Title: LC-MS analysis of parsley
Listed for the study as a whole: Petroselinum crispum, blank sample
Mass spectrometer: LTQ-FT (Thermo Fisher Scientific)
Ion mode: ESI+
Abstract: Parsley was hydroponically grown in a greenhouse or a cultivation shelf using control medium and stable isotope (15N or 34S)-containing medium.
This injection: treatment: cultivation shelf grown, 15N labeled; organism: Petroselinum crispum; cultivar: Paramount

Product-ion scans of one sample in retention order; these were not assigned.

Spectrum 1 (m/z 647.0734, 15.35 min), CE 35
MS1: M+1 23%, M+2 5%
data = [
    (439.1284,100),
    (455.2419,45),
    (421.1031,7),
    (437.1252,3),
    (437.9890,2)
]

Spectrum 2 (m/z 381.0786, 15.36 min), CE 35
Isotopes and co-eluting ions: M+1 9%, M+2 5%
data = [
    (363.0085,100),
    (345.0694,15),
    (219.0594,15),
    (200.9834,13),
    (275.0461,13),
    (336.1077,11),
    (337.0545,9),
    (319.1198,8),
    (321.0615,4),
    (335.2482,3),
    (301.0839,2),
    (207.1768,2)
]

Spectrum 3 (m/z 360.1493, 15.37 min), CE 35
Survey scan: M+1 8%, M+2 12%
data = [
    (324.9853,100),
    (343.0646,69),
    (324.3127,24),
    (288.9662,21),
    (307.0328,13),
    (341.4079,7),
    (162.9822,7),
    (127.0423,6),
    (276.8849,5),
    (306.2585,5),
    (259.1666,4),
    (198.0937,4),
    (180.0098,3),
    (322.9797,3)
]

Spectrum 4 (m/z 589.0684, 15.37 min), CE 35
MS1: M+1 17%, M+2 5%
data = [
    (427.0433,100),
    (409.0624,63),
    (397.0138,25),
    (367.1389,24),
    (306.9201,22),
    (391.1018,16),
    (277.0916,13),
    (571.1373,6),
    (337.1045,6),
    (319.1295,5),
    (544.1239,3),
    (373.0630,3)
]

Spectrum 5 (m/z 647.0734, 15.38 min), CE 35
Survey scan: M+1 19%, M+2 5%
data = [
    (439.0152,100),
    (455.2031,64),
    (421.0257,7),
    (437.1708,4),
    (454.0920,3)
]

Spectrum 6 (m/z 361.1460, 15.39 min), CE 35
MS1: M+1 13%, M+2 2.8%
data = [
    (324.8197,100),
    (342.8097,76),
    (288.9251,17),
    (306.9054,10),
    (325.9390,9),
    (343.9550,5),
    (162.9624,5),
    (199.0869,4),
    (127.0737,4),
    (258.8302,4),
    (181.0034,3),
    (144.9893,3)
]

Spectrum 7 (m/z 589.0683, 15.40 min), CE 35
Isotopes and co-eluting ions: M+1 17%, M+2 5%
data = [
    (427.0444,100),
    (409.0563,65),
    (306.9677,26),
    (367.0547,24),
    (397.0761,24),
    (391.1133,17),
    (277.0263,14),
    (337.0513,7),
    (571.0082,7),
    (319.0594,4),
    (373.1169,3)
]

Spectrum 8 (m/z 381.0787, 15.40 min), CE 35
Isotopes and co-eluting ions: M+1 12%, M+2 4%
data = [
    (363.0406,100),
    (335.9785,24),
    (219.0597,13),
    (201.0635,12),
    (274.9918,11),
    (345.0684,11),
    (337.0827,8),
    (319.1102,8),
    (207.1276,3),
    (321.2144,2)
]

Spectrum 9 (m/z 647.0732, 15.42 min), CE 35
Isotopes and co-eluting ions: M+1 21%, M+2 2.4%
data = [
    (439.0328,100),
    (455.1325,47),
    (421.0353,10),
    (454.3035,4)
]

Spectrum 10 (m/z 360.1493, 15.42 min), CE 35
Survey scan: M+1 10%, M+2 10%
data = [
    (324.8646,100),
    (342.8563,66),
    (288.9140,19),
    (306.8756,15),
    (198.0103,6),
    (163.0449,6),
    (324.0001,5),
    (126.9438,5),
    (180.0406,5),
    (276.9935,5),
    (258.9754,4),
    (144.9915,3)
]

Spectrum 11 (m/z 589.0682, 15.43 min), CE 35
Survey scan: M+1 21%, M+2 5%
data = [
    (427.1101,100),
    (409.0416,63),
    (366.9838,27),
    (307.0630,26),
    (397.0529,24),
    (277.0202,13),
    (391.0963,13),
    (337.0641,7),
    (570.9431,7),
    (319.0138,5),
    (373.1611,4),
    (544.1359,2)
]

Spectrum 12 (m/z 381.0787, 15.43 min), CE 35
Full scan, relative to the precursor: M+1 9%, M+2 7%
data = [
    (363.0433,100),
    (345.0978,14),
    (219.0968,11),
    (200.9820,10),
    (319.1423,9),
    (337.1282,8),
    (336.0949,8),
    (275.0517,5),
    (247.0435,4),
    (291.1412,2)
]

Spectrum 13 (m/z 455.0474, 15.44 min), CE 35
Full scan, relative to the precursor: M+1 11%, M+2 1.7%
data = [
    (437.1202,100),
    (349.0975,17),
    (419.1542,12),
    (393.0839,7),
    (319.0566,3),
    (351.1749,3),
    (307.0847,3),
    (409.2349,2)
]

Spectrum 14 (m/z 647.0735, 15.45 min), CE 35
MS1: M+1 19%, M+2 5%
data = [
    (439.0721,100),
    (455.1003,39),
    (421.0352,10),
    (454.4012,6),
    (438.1144,4),
    (437.0471,3)
]

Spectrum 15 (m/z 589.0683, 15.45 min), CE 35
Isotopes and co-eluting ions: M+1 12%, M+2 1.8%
data = [
    (427.0383,100),
    (409.0399,68),
    (307.0416,29),
    (366.9952,28),
    (397.0089,23),
    (277.0264,15),
    (391.0321,15),
    (336.8904,9),
    (571.0353,7),
    (319.0466,5),
    (288.9839,2),
    (373.0703,2),
    (303.0787,2)
]

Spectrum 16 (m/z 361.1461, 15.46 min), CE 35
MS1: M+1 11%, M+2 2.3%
data = [
    (325.0185,100),
    (342.8504,99),
    (324.3666,42),
    (288.8151,22),
    (306.9039,15),
    (343.8582,14),
    (325.9476,12),
    (341.9911,11),
    (276.8807,10),
    (181.1154,7),
    (199.1499,7),
    (258.8029,6),
    (162.9283,6),
    (127.0523,5)
]

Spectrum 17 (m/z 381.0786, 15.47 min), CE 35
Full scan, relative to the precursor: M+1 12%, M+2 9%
data = [
    (363.0578,100),
    (319.0389,11),
    (275.0463,10),
    (344.9575,10),
    (200.9503,9),
    (337.0672,8),
    (219.0574,8),
    (336.1245,5),
    (291.0815,4),
    (247.0508,3),
    (335.1620,3)
]

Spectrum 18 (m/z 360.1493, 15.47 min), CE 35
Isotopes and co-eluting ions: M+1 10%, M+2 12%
data = [
    (325.0333,100),
    (342.8242,78),
    (324.2937,33),
    (288.8981,19),
    (306.9326,12),
    (341.6781,10),
    (179.9962,8),
    (162.9555,7),
    (198.0185,6),
    (144.9276,6),
    (127.0414,5),
    (258.9727,4),
    (340.8471,3),
    (306.0909,2)
]

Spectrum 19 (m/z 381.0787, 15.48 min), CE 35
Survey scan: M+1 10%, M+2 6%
data = [
    (362.9802,100),
    (336.0407,18),
    (219.1423,16),
    (345.0543,13),
    (201.0754,13),
    (275.1090,10),
    (319.1099,8),
    (337.0790,8),
    (247.0170,3)
]

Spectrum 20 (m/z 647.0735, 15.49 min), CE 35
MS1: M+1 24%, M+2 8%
data = [
    (439.0235,100),
    (455.2610,31),
    (421.0190,9),
    (437.1655,7),
    (454.1171,7),
    (531.0413,2)
]

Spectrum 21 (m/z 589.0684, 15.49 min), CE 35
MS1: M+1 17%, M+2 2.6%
data = [
    (427.0459,100),
    (409.0722,63),
    (367.0016,26),
    (306.9410,22),
    (397.0383,20),
    (277.0842,14),
    (391.0948,14),
    (336.9824,9),
    (571.1234,6),
    (319.1264,5),
    (544.1238,4),
    (373.0640,3),
    (289.1370,3),
    (396.4149,2)
]

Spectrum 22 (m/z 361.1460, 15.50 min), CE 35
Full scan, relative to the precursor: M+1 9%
data = [
    (324.8446,100),
    (342.9802,57),
    (342.3261,17),
    (288.8459,17),
    (326.0367,9),
    (306.9387,6),
    (162.9535,6),
    (181.0184,4),
    (258.8883,4),
    (199.1227,4),
    (344.1048,4),
    (145.0018,3),
    (306.1665,3),
    (127.0240,3)
]

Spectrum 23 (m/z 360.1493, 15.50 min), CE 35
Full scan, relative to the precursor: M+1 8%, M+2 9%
data = [
    (325.0109,100),
    (342.8601,77),
    (324.3356,36),
    (289.0080,23),
    (306.8567,10),
    (341.3387,8),
    (180.1413,8),
    (198.1609,6),
    (276.9203,6),
    (163.0273,5),
    (342.0297,5),
    (127.0663,5),
    (144.9463,4),
    (288.1169,3)
]

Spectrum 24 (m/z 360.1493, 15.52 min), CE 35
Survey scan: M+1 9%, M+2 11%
data = [
    (324.9287,100),
    (342.9939,65),
    (324.2742,24),
    (288.8896,23),
    (342.2973,12),
    (307.0487,10),
    (341.3554,8),
    (126.9419,8),
    (276.7333,7),
    (198.0925,7),
    (162.8436,6),
    (179.9979,6),
    (144.9815,6),
    (259.0069,5)
]

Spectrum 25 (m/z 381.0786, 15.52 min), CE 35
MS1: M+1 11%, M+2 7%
data = [
    (362.9762,100),
    (219.0499,13),
    (336.0695,13),
    (319.0813,12),
    (337.0593,11),
    (345.0921,11),
    (200.9872,10),
    (275.0596,9),
    (290.8995,4),
    (277.1022,3),
    (206.9491,3),
    (334.9990,2),
    (247.1659,2)
]

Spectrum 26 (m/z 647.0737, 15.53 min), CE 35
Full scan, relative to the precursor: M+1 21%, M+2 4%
data = [
    (439.1443,100),
    (455.1303,62),
    (421.1456,12),
    (437.0091,5),
    (437.9697,5),
    (632.1235,2),
    (446.4327,2),
    (333.1080,2)
]

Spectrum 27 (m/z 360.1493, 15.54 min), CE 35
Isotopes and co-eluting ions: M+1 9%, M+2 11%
data = [
    (324.9453,100),
    (342.8454,95),
    (324.3355,32),
    (288.8886,22),
    (325.9590,14),
    (306.9626,9),
    (343.9632,8),
    (276.7006,7),
    (199.1270,7),
    (144.9294,6),
    (180.9906,6),
    (258.8350,6),
    (127.0170,5),
    (163.0739,4)
]

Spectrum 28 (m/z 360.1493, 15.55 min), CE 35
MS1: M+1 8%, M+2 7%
data = [
    (324.9445,100),
    (342.8967,66),
    (289.0772,15),
    (323.9748,11),
    (307.1125,9),
    (180.0021,8),
    (198.0481,6),
    (163.1176,6),
    (276.7024,5),
    (145.0348,4),
    (126.9469,3)
]

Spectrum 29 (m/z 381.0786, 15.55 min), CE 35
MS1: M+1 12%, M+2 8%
data = [
    (362.9724,100),
    (336.1221,12),
    (345.0392,12),
    (201.0689,10),
    (319.0634,9),
    (219.0710,9),
    (337.1652,8),
    (275.0325,8),
    (247.1628,3),
    (290.8590,3),
    (277.0919,3)
]

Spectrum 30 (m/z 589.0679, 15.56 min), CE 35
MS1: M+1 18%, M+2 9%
data = [
    (427.0293,100),
    (409.1533,60),
    (397.0876,24),
    (367.0209,23),
    (307.0946,22),
    (277.0158,12),
    (391.1824,12),
    (336.9622,7),
    (571.2544,4),
    (319.1064,3),
    (544.2069,3),
    (570.6325,2),
    (373.0276,2),
    (289.0384,2)
]
